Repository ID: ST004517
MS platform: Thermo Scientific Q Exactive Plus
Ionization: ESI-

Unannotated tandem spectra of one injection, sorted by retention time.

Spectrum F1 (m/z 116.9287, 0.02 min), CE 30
m/z;intensità
58.359;296
69.043;1000
85.191;275
88.233;321
97.441;456
98.852;335

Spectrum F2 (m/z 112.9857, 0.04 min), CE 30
m/z;intensità
54.467;327
68.952;1000
81.874;274

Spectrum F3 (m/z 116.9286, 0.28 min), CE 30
m/z;intensità
76.025;848
97.439;1000

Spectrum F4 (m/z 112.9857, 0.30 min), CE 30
m/z;intensità
56.228;302
67.188;289
68.953;1000
72.890;286

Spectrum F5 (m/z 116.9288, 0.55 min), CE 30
m/z;intensità
64.474;890
97.606;945
102.313;1000
106.664;958

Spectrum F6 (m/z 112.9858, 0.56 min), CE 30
m/z;intensità
51.838;413
69.518;1000
97.439;944

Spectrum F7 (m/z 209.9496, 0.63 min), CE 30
m/z;intensità
53.963;32
61.988;1000
138.098;36
164.945;66
209.949;557

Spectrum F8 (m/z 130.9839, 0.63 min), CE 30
m/z;intensità
62.548;469
67.538;502
69.489;1000
97.441;625
102.106;425
122.695;458
127.862;456

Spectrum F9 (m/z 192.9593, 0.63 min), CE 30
m/z;intensità
61.988;1000
90.934;25
164.964;879
165.965;50
192.959;141

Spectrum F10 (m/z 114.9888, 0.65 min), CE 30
m/z;intensità
55.383;308
57.921;272
63.912;310
68.707;1000
70.696;303
87.819;342
97.442;475

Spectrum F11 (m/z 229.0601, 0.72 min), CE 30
m/z;intensità
145.098;1000
146.102;21

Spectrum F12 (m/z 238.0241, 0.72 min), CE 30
m/z;intensità
93.046;40
110.072;21
137.036;62
154.062;1000
155.066;23

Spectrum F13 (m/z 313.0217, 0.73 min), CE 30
m/z;intensità
124.040;21
128.960;58
145.098;1000
146.102;25
184.062;48
229.060;216

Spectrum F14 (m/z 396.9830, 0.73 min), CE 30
m/z;intensità
128.960;173
145.098;1000
146.102;21
229.060;438

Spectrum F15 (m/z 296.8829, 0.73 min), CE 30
m/z;intensità
128.960;1000

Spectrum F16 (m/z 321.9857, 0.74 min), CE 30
m/z;intensità
68.951;32
100.040;26
154.062;1000
192.019;54
238.024;79

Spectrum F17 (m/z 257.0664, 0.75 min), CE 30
m/z;intensità
78.960;21
131.083;939
156.078;66
171.007;25
173.105;1000
173.130;29

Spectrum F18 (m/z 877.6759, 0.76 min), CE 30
m/z;intensità
104.035;1000
128.960;194
131.046;180
145.063;231
154.062;100
171.204;71
187.998;185
247.034;103
255.224;77
291.088;70
319.075;76
481.481;73
610.218;77
772.580;88

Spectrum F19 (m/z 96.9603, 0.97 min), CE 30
m/z;intensità
78.959;488
79.957;42
96.960;1000

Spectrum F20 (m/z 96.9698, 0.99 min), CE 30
m/z;intensità
78.959;1000
79.957;98

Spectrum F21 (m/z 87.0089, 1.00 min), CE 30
m/z;intensità
53.021;77
87.009;1000

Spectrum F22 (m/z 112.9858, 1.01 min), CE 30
m/z;intensità
63.307;506
69.794;1000
85.038;517
97.441;642

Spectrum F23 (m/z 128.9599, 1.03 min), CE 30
m/z;intensità
54.372;1000
58.146;906
91.740;909

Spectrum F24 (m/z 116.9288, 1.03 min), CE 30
m/z;intensità
88.218;905
97.489;819
98.485;884
107.694;1000

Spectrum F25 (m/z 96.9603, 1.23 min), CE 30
m/z;intensità
78.959;763
79.957;37
96.960;1000

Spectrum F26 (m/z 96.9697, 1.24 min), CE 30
m/z;intensità
78.959;1000
79.957;47
96.969;175

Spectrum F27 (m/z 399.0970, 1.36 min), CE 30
m/z;intensità
67.936;28
71.014;28
72.009;31
93.035;40
101.024;22
119.050;50
161.046;25
163.040;140
180.067;1000
181.070;31
218.023;221
399.097;363

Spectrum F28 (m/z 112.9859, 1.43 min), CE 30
m/z;intensità
54.554;862
62.992;809
69.820;831
79.001;875
82.818;839
85.145;1000
102.806;877
107.692;805

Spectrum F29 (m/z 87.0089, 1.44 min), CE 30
m/z;intensità
70.430;259
87.009;1000

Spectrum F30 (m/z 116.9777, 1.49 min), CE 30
m/z;intensità
59.478;276
68.211;1000
68.215;780
79.916;292
97.436;600
97.442;605
